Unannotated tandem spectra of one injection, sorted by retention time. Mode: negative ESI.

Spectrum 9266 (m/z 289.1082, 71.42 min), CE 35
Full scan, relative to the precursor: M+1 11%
# large [10-100%]
201.1694 / 217.1813 / 227.1472 / 245.0932 / 271.2822
# small [0-10%]
155.1503 / 199.1881 / 212.1610 / 215.2584 / 230.2091 / 270.0225 / 273.1532

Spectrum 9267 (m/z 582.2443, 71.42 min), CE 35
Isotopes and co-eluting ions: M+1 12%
# large [10-100%]
493.3105 / 494.3133 / 537.2812 / 538.2805
# small [0-10%]
358.2932 / 359.3771 / 372.2075 / 519.5806 / 520.4443 / 563.6849 / 564.3836

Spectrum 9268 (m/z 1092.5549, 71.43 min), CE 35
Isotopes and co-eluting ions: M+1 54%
# large [10-100%]
749.4138 / 987.4330 / 1005.4952 / 1031.5228 / 1048.4690 / 1074.2207
# small [0-10%]
307.2650 / 325.0484 / 620.5085 / 637.4651 / 640.7278 / 688.2820 / 705.4540 / 734.1358 / 767.2184 / 768.7634 / 792.4102 / 836.3047 / 878.3799 / 930.5386 / 944.7222 / 961.6246 / 965.6626 / 973.6698 / 974.4097 / 988.2043 / 1013.3069 / 1049.8180

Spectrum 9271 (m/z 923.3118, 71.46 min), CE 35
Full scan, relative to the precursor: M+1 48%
# large [10-100%]
567.2124 / 727.2961 / 747.2558 / 781.1659 / 875.1965 / 905.1677
# small [0-10%]
351.2226 / 353.1308 / 409.3130 / 486.0910 / 499.2841 / 501.1794 / 519.2181 / 549.2055 / 551.3491 / 645.2042 / 667.2838 / 690.2938 / 697.3004 / 699.0210 / 711.2584 / 725.3111 / 726.2580 / 729.1660 / 799.6425 / 877.4014 / 879.2344 / 887.3978

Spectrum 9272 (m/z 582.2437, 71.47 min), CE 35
# large [10-100%]
493.3308 / 494.3172 / 537.2914 / 538.3566
# small [0-10%]
358.4191 / 359.3232 / 416.3009 / 417.2479 / 519.9354 / 536.2132 / 563.6707 / 564.5059

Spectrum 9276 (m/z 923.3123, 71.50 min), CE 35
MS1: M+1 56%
# large [10-100%]
567.2311 / 727.3297 / 729.2080 / 747.1634 / 781.2864 / 875.1703 / 905.2999
# small [0-10%]
371.2875 / 501.3192 / 515.3113 / 519.3116 / 535.2069 / 549.2695 / 551.3088 / 681.3816 / 683.2321 / 699.2812 / 709.4308 / 711.2961 / 713.2882 / 715.4617 / 725.2559 / 737.2788 / 741.3937 / 799.2440 / 861.5416 / 879.1888 / 887.2493

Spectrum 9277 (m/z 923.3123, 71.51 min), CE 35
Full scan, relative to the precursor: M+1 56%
# large [10-100%]
568.2345 / 728.2800 / 730.2978 / 748.1923 / 782.0538 / 876.2231 / 906.2506
# small [0-10%]
351.2724 / 502.3757 / 508.3585 / 520.1065 / 550.1672 / 551.1368 / 552.2092 / 567.0435 / 698.0206 / 700.2788 / 722.3527 / 727.2369 / 742.2108 / 747.0757 / 770.1523 / 799.0646 / 832.1733 / 844.1881 / 862.6035 / 888.1329 / 888.8585

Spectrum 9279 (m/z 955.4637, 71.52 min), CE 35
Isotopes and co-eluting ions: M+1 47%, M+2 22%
# large [10-100%]
310.0373 / 564.2347 / 651.2507 / 824.4730 / 867.8731 / 868.5082 / 911.3650 / 937.4335
# small [0-10%]
265.1445 / 266.1199 / 379.2234 / 415.3018 / 454.2761 / 528.3890 / 545.7312 / 590.1207 / 633.1738 / 662.4906 / 793.3418 / 797.1547 / 806.6185 / 850.3326 / 866.4289 / 883.9042 / 894.3973 / 895.3531 / 912.1163 / 938.7625

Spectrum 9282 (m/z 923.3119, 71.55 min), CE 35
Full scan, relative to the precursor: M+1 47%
# large [10-100%]
727.2908 / 728.2299 / 730.1119 / 748.3165 / 782.1140 / 876.2919 / 906.1176
# small [0-10%]
371.2043 / 519.2531 / 520.1109 / 536.1616 / 550.3004 / 552.2969 / 567.2931 / 568.1927 / 684.3724 / 686.2138 / 700.4277 / 712.0707 / 741.4576 / 747.3881 / 770.5084 / 831.9620 / 832.6315 / 875.6211 / 887.7712 / 888.3743 / 907.4520

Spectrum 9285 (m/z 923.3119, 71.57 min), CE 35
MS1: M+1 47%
# large [10-100%]
569.2123 / 727.2587 / 729.2825 / 749.3215 / 783.3330 / 877.1378 / 889.4196 / 907.3386
# small [0-10%]
461.2785 / 501.2840 / 521.0763 / 551.1935 / 552.3616 / 636.7719 / 669.3859 / 685.2737 / 701.1842 / 728.0028 / 730.9803 / 743.2349 / 747.0987 / 748.2772 / 775.0818 / 782.7022 / 819.0504 / 829.5274 / 881.3712 / 905.9341

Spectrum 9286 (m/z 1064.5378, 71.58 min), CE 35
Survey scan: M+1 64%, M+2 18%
# large [10-100%]
306.0630 / 308.1120 / 735.3062 / 917.4932 / 935.2980 / 984.4128 / 1002.4441 / 1028.3928 / 1046.2208
# small [0-10%]
328.2050 / 387.3546 / 463.1971 / 669.1724 / 717.4153 / 728.4486 / 729.1710 / 755.3528 / 773.3058 / 855.6156 / 869.8623 / 899.4204 / 902.1313 / 918.4406 / 980.0563 / 1010.4763 / 1017.8068 / 1044.9813 / 1046.8706

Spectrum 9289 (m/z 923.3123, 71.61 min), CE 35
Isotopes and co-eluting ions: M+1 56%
# large [10-100%]
728.5850 / 729.3362 / 731.0460 / 749.2936 / 783.3608 / 877.2235 / 907.2852
# small [0-10%]
281.1055 / 351.1050 / 533.1223 / 553.1866 / 554.4670 / 567.1266 / 568.2241 / 569.2711 / 570.6205 / 605.4628 / 698.3683 / 726.6791 / 727.5749 / 748.5180 / 782.1519 / 801.1678 / 833.2103 / 875.3573 / 881.2233 / 889.4056 / 894.9421

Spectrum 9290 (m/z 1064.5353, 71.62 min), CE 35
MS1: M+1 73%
# large [10-100%]
308.0652 / 935.3429 / 984.2805 / 1002.3639 / 1028.2246 / 1028.8541 / 1046.3243
# small [0-10%]
306.1985 / 376.4231 / 417.3735 / 711.2842 / 755.3739 / 779.5285 / 791.4017 / 866.8817 / 902.6672 / 928.0286 / 935.9679 / 946.3425 / 975.9910 / 1009.6101 / 1010.8914 / 1020.2715

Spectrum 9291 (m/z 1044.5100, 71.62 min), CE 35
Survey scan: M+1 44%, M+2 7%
# large [10-100%]
308.1856 / 714.0497 / 957.4796 / 982.5328 / 985.3859 / 1026.0886 / 1026.9081
# small [0-10%]
306.3297 / 567.1672 / 620.8405 / 706.5712 / 737.4570 / 756.6831 / 803.9337 / 810.5073 / 962.7520 / 1000.1064 / 1022.0210

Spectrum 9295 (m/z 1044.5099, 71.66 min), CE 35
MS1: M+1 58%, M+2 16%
# large [10-100%]
307.9714 / 712.7593 / 713.5782 / 714.8669 / 933.2024 / 981.4036 / 982.3783 / 985.3542 / 997.7388 / 1026.3170
# small [0-10%]
290.2834 / 479.2233 / 720.4902 / 777.5654 / 913.4200 / 946.0421 / 976.1708

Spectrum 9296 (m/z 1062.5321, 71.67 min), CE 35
# large [10-100%]
306.0311 / 308.1125 / 348.0004 / 688.2435 / 705.3117 / 745.3054 / 779.0669 / 933.5146 / 983.9143 / 1000.5389 / 1008.2949 / 1015.8647 / 1016.7928 / 1026.2317 / 1042.4073 / 1044.3123
# small [0-10%]
726.5278 / 789.2999 / 849.7441 / 936.2062 / 973.6775 / 982.5901 / 998.3445 / 1013.8828 / 1018.3611 / 1029.8740 / 1038.1963 / 1043.2817

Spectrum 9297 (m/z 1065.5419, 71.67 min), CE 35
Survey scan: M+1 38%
# large [10-100%]
308.1285 / 308.9576 / 376.2513 / 730.3903 / 782.3679 / 783.0773 / 793.2057 / 856.4619 / 906.7626 / 918.4758 / 944.3196 / 985.8391 / 990.1610 / 999.0519 / 1003.5221 / 1011.5388 / 1019.0206 / 1021.6104 / 1029.6074 / 1045.1195 / 1046.5806 / 1047.4257
# small [0-10%]
440.2937 / 519.4982 / 791.9882 / 883.6785 / 947.6072 / 1050.1077

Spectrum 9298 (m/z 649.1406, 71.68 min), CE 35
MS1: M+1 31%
# large [10-100%]
604.3274 / 606.3290 / 632.3646
# small [0-10%]
213.0417 / 257.2356 / 272.2219 / 280.2451 / 285.1432 / 311.3560 / 403.4220 / 432.1988 / 443.2546 / 452.4800 / 477.5751 / 488.2590 / 517.5764 / 552.0472 / 576.9335 / 596.3937 / 603.4903 / 614.6506 / 617.3580 / 628.3344 / 635.8233

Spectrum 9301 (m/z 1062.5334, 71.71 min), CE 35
# large [10-100%]
306.2253 / 375.8752 / 633.5330 / 732.6708 / 869.2830 / 909.1287 / 982.1243 / 982.7974 / 1000.4211 / 1002.2777 / 1015.9686 / 1016.9910 / 1026.2012 / 1026.8528 / 1044.4038
# small [0-10%]
531.2302 / 729.6820 / 933.0618 / 964.0414 / 1042.2643

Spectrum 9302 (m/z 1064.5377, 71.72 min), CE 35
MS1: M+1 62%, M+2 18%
# large [10-100%]
307.0763 / 307.9590 / 309.0845 / 637.5699 / 730.5377 / 737.5406 / 795.5242 / 826.7906 / 843.4731 / 874.4640 / 936.5690 / 946.3112 / 957.7332 / 978.4949 / 985.2998 / 1003.4331 / 1011.5424 / 1029.6903 / 1042.9919 / 1047.3450
# small [0-10%]
669.9499 / 779.8626 / 947.6737

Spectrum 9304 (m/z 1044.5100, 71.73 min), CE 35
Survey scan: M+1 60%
# large [10-100%]
308.0433 / 309.1084 / 606.2260 / 673.1265 / 700.0461 / 865.7759 / 958.6780 / 961.1938 / 968.3147 / 977.1465 / 980.8085 / 983.6024 / 998.9346 / 1001.9211 / 1009.3760 / 1027.1461 / 1027.8173
# small [0-10%]
305.7967 / 665.5117 / 756.6057 / 856.3765

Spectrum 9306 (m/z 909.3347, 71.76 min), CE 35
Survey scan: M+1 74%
# large [10-100%]
699.6089 / 713.3736 / 733.2471 / 767.2939 / 861.3772 / 891.2033
# small [0-10%]
367.0743 / 471.0746 / 472.4484 / 503.4052 / 505.4368 / 519.2224 / 579.1307 / 591.2233 / 615.2166 / 637.7914 / 648.7746 / 685.4612 / 711.4979 / 712.4366 / 715.3121 / 725.3834 / 726.2870 / 727.3830 / 843.0688 / 845.1779 / 873.4757 / 891.9305

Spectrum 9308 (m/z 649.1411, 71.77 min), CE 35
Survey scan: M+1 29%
# large [10-100%]
560.9518 / 590.1767 / 604.4395 / 605.5966 / 606.3282 / 613.4866 / 631.4681
# small [0-10%]
278.2472 / 297.0563 / 324.3383 / 332.7064 / 361.3021 / 393.2926 / 431.3569 / 517.7037 / 553.6482 / 582.2835 / 586.8369 / 617.3918 / 621.5852 / 630.2415

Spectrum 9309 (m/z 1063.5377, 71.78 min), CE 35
# large [10-100%]
306.2086 / 308.9716 / 456.2573 / 631.2079 / 664.5624 / 728.5115 / 731.6138 / 778.7068 / 846.9624 / 872.5928 / 915.7301 / 934.4053 / 939.7458 / 952.4916 / 989.1479 / 1001.4899 / 1016.3850 / 1017.1759 / 1019.4547 / 1027.5348 / 1044.4792 / 1045.4260
# small [0-10%]
1014.9558

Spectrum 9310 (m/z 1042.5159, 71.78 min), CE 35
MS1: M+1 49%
# large [10-100%]
306.1095 / 550.5115 / 608.5219 / 634.5330 / 711.5548 / 721.6053 / 831.1479 / 862.5347 / 910.5300 / 949.7604 / 956.2051 / 980.3350 / 981.0703 / 998.2494 / 1000.1162 / 1024.5226

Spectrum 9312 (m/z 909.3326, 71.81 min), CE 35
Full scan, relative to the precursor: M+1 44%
# large [10-100%]
712.2715 / 713.4047 / 727.1711 / 733.2056 / 767.2531 / 861.2570 / 891.2523
# small [0-10%]
341.3618 / 351.3376 / 490.7940 / 523.0840 / 685.3909 / 699.2622 / 711.1249 / 715.2493 / 755.5083 / 780.9803 / 785.5190 / 819.2162 / 834.9872 / 844.8455 / 873.4543

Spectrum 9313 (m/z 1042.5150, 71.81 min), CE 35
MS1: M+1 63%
# large [10-100%]
306.2249 / 319.3715 / 754.4043 / 850.4825 / 860.7916 / 980.0072 / 983.7445 / 1023.9647 / 1024.8713
# small [0-10%]
919.7256 / 960.1516

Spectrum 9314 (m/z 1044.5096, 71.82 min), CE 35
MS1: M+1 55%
# large [10-100%]
308.1497 / 309.1852 / 399.8948 / 519.0717 / 539.3523 / 697.6216 / 720.5692 / 738.6271 / 835.3947 / 840.5481 / 867.7057 / 876.5979 / 909.0011 / 927.2545 / 958.4536 / 977.0645 / 980.8235 / 983.6125 / 986.6473 / 1023.3328 / 1027.4109

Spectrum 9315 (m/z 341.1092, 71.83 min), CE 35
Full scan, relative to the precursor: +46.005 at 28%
# large [10-100%]
112.9854 / 142.9713 / 160.9662 / 178.9490 / 297.2068 / 323.2181 / 325.3024
# small [0-10%]
100.9552 / 115.0681 / 119.1042 / 182.9157 / 184.1192 / 185.1983 / 198.8762 / 211.0679 / 235.2456 / 243.1599 / 269.2988 / 271.3310 / 278.3018 / 279.0785 / 295.1674 / 298.1606 / 305.1254 / 311.0302 / 321.3056 / 322.2173 / 324.3272

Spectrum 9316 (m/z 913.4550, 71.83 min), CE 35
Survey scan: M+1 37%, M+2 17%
# large [10-100%]
764.1387 / 796.5148 / 808.2485 / 826.5778 / 851.4568 / 865.3570 / 883.4622 / 895.2576
# small [0-10%]
268.0525 / 277.3434 / 486.1628 / 504.2224 / 530.2812 / 543.0226 / 561.2670 / 591.1619 / 602.2147 / 693.2655 / 747.1004 / 782.3005 / 837.6905 / 839.5484 / 852.5627 / 853.5580 / 869.4075 / 877.4214 / 898.2624 / 899.2359

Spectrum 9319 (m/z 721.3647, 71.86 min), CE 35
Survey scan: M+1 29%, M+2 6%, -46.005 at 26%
# large [10-100%]
397.2525 / 674.5982 / 675.2321
# small [0-10%]
255.2365 / 282.1171 / 415.3212 / 425.3068 / 483.2227 / 484.6684 / 490.4986 / 592.6309 / 636.8453 / 637.6892 / 640.5182 / 650.7493 / 655.0400 / 656.9259 / 701.1859 / 703.2525

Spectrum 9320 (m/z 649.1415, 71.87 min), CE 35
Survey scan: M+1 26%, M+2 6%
# large [10-100%]
605.2001
# small [0-10%]
269.0018 / 272.1097 / 533.0801 / 561.4656 / 588.3900 / 593.0582 / 603.9272 / 607.5052 / 613.0049 / 630.7872 / 631.5181

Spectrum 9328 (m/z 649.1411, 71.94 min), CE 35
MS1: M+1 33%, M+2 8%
# large [10-100%]
605.2218
# small [0-10%]
269.1487 / 273.1409 / 397.3329 / 430.8290 / 449.4559 / 473.1839 / 502.1479 / 582.4705 / 591.6412 / 602.3619 / 603.2962 / 612.2941 / 631.2635

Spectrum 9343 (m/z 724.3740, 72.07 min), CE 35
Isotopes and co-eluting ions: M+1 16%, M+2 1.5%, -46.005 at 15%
# large [10-100%]
369.2730 / 393.3037 / 446.0356 / 464.1023 / 678.2289 / 686.2463 / 703.6157 / 706.4724
# small [0-10%]
275.3098 / 302.1036 / 344.3468 / 353.2651 / 380.2423 / 394.3637 / 399.1202 / 419.0959 / 436.0994 / 462.3643 / 556.4600 / 562.2326 / 563.2719 / 590.1445 / 604.1699 / 624.4639 / 661.3598 / 676.6134 / 680.2789 / 704.7772

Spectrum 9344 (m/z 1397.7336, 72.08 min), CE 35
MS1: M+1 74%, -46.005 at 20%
# large [10-100%]
491.3091 / 858.1498 / 1118.3799 / 1353.3901 / 1367.7578

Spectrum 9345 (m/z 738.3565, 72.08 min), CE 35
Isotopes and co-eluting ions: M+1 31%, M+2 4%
# large [10-100%]
278.3270 / 279.1824 / 283.3335 / 401.4478 / 402.3105 / 587.1356 / 631.0313 / 677.9755 / 694.0154 / 695.2628 / 696.2680 / 701.8424 / 720.4761 / 722.6083
# small [0-10%]
393.3644 / 407.2740 / 408.2982 / 443.1910 / 444.4457 / 445.4530 / 551.4199 / 567.8023 / 605.1362 / 622.5090 / 640.7912 / 672.1045 / 702.6522 / 719.6839

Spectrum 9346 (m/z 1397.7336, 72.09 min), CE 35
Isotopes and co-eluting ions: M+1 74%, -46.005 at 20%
# large [10-100%]
1022.5981 / 1124.3109

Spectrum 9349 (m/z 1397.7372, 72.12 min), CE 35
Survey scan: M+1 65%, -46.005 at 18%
# large [10-100%]
985.1145 / 1362.4281 / 1367.6051 / 1368.2498 / 1379.1299 / 1382.0754

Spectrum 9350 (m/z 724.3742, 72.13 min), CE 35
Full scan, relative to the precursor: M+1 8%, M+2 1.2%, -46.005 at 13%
# large [10-100%]
393.4324 / 463.6658 / 464.3177 / 593.2847 / 678.1274 / 704.0880
# small [0-10%]
269.2386 / 307.1064 / 344.1834 / 408.1794 / 418.1636 / 439.0796 / 446.2360 / 474.6544 / 477.7396 / 518.2460 / 545.0845 / 548.4481 / 563.9808 / 565.9385 / 600.2352 / 660.0979 / 664.4194 / 676.4146 / 679.8061 / 692.5043 / 698.5761 / 705.2078

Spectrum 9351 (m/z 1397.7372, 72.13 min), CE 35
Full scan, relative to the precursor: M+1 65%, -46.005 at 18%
# large [10-100%]
825.2257 / 1267.3015 / 1336.9181 / 1369.0015
# small [0-10%]
1033.5272

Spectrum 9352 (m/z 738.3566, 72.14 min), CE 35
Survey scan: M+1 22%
# large [10-100%]
279.3076 / 401.2296 / 402.2623 / 423.2701 / 458.3776 / 479.1086 / 572.3430 / 599.9295 / 606.1240 / 677.9359 / 696.1786
# small [0-10%]
209.1006 / 270.1706 / 282.2216 / 283.0747 / 383.1823 / 403.3504 / 416.1428 / 425.2846 / 427.1665 / 443.2698 / 501.6918 / 601.1959 / 633.8958 / 652.1244 / 692.5334 / 719.5670 / 721.8428

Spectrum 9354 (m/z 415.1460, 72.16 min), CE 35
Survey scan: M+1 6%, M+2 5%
# large [10-100%]
143.0375 / 160.9709 / 179.0862 / 221.2519 / 235.1472 / 253.0977 / 287.0994 / 305.1897 / 323.1535 / 397.3071
# small [0-10%]
124.9519 / 155.1342 / 191.0374 / 212.9930 / 262.9996 / 269.3043 / 279.2396 / 316.9596 / 328.9761 / 335.3197 / 353.3373 / 355.2797 / 369.2732 / 371.3284 / 396.4512 / 399.3282 / 405.6693 / 411.1266

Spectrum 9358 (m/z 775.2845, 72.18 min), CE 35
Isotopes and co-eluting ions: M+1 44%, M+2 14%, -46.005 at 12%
# large [10-100%]
729.4942
# small [0-10%]
401.2971 / 594.8052 / 683.5738 / 696.9311 / 711.2858 / 714.2065 / 728.8222 / 731.1826 / 744.2050 / 757.3827

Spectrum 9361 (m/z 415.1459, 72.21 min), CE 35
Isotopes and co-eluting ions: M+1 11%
# large [10-100%]
124.9657 / 143.0329 / 160.9935 / 178.9714 / 235.1054 / 253.1590 / 287.1635 / 305.1345 / 396.9419
# small [0-10%]
130.9019 / 139.1047 / 159.1844 / 172.0921 / 221.1977 / 263.0647 / 285.2831 / 293.0133 / 309.2095 / 323.1477 / 343.3715 / 352.8780 / 370.3413 / 371.2442 / 388.3526 / 395.2484 / 399.1407 / 399.9259 / 411.3770

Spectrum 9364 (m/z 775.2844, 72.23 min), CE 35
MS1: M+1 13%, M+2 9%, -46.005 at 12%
# large [10-100%]
728.8307 / 729.4612
# small [0-10%]
539.3819 / 593.1923 / 675.1309 / 683.4485 / 723.5550 / 755.1379 / 757.9450

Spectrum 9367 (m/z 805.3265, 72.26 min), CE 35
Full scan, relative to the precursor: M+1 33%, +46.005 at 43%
# large [10-100%]
471.4003 / 591.3035 / 626.4863 / 670.2900 / 675.3510 / 700.8461 / 711.7067 / 729.1174 / 744.7067 / 758.4221 / 759.4190 / 787.2814
# small [0-10%]
299.2419 / 475.0693 / 535.4318 / 536.1104 / 615.5176 / 651.5071 / 673.1808 / 689.0389 / 721.2183 / 723.0932 / 742.5652 / 763.4092 / 769.1581 / 776.6385 / 784.8575 / 785.6021

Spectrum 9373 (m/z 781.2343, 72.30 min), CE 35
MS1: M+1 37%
# large [10-100%]
563.2128 / 737.1295 / 737.7630 / 738.5656 / 750.8918 / 760.8967 / 763.5273
# small [0-10%]
229.2439 / 349.4139 / 369.0021 / 431.2106 / 433.3538 / 448.0583 / 456.2670 / 469.2760 / 533.0818 / 535.8893 / 584.1413 / 587.0917 / 677.2109 / 689.3909 / 691.4760 / 700.5587 / 733.4314 / 734.8847 / 749.1282 / 756.3748 / 758.2988

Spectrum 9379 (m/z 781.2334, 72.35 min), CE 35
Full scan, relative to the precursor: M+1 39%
# large [10-100%]
331.0235 / 349.1264 / 445.1293 / 473.3674 / 571.1614 / 613.6351 / 653.2935 / 685.5242 / 735.1406 / 737.1454 / 739.3071 / 763.2086 / 763.8297
# small [0-10%]
350.4151 / 395.3835 / 413.0630 / 450.1809 / 573.4340 / 581.5706 / 599.1773 / 605.2739 / 607.8235 / 675.6017 / 703.1447 / 712.9170 / 720.6096 / 747.2574 / 749.2044

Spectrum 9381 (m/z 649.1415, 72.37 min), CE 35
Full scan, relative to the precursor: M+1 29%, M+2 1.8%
# large [10-100%]
604.5418 / 606.2271
# small [0-10%]
238.9855 / 273.1834 / 295.9428 / 319.2861 / 354.8604 / 376.4325 / 387.4610 / 415.4572 / 442.2146 / 460.5522 / 471.3455 / 477.3144 / 480.9297 / 516.2412 / 564.2886 / 565.6033 / 590.4815 / 608.3063 / 612.0887 / 613.2925 / 613.8948 / 617.1342 / 622.5206 / 631.6566 / 632.3068 / 633.0065

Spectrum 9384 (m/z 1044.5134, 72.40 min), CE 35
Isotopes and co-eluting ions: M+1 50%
# large [10-100%]
308.0715 / 713.8070 / 720.5616 / 744.2434 / 777.6890 / 868.1271 / 926.3373 / 958.2003 / 984.4602 / 985.6250 / 1022.3270 / 1026.5959
# small [0-10%]
699.8038 / 980.3335

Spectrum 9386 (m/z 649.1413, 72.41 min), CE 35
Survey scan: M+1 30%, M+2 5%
# large [10-100%]
543.6025 / 581.8192 / 604.3377 / 606.1330 / 631.1685
# small [0-10%]
247.0935 / 288.2250 / 314.7663 / 338.3674 / 397.4245 / 415.1750 / 419.1336 / 479.3745 / 494.1648 / 499.7673 / 500.8528 / 506.5524 / 507.2939 / 547.0751 / 548.6993 / 559.2874 / 576.4999 / 590.8867 / 596.1620 / 613.4491 / 614.3901 / 621.3492 / 630.0202

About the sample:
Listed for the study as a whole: Petroselinum crispum, blank sample
Instrument: LTQ-FT (Thermo Fisher Scientific)
This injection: cultivar: Paramount; tissue: shoot; organism: Petroselinum crispum
Data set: LC-MS analysis of parsley
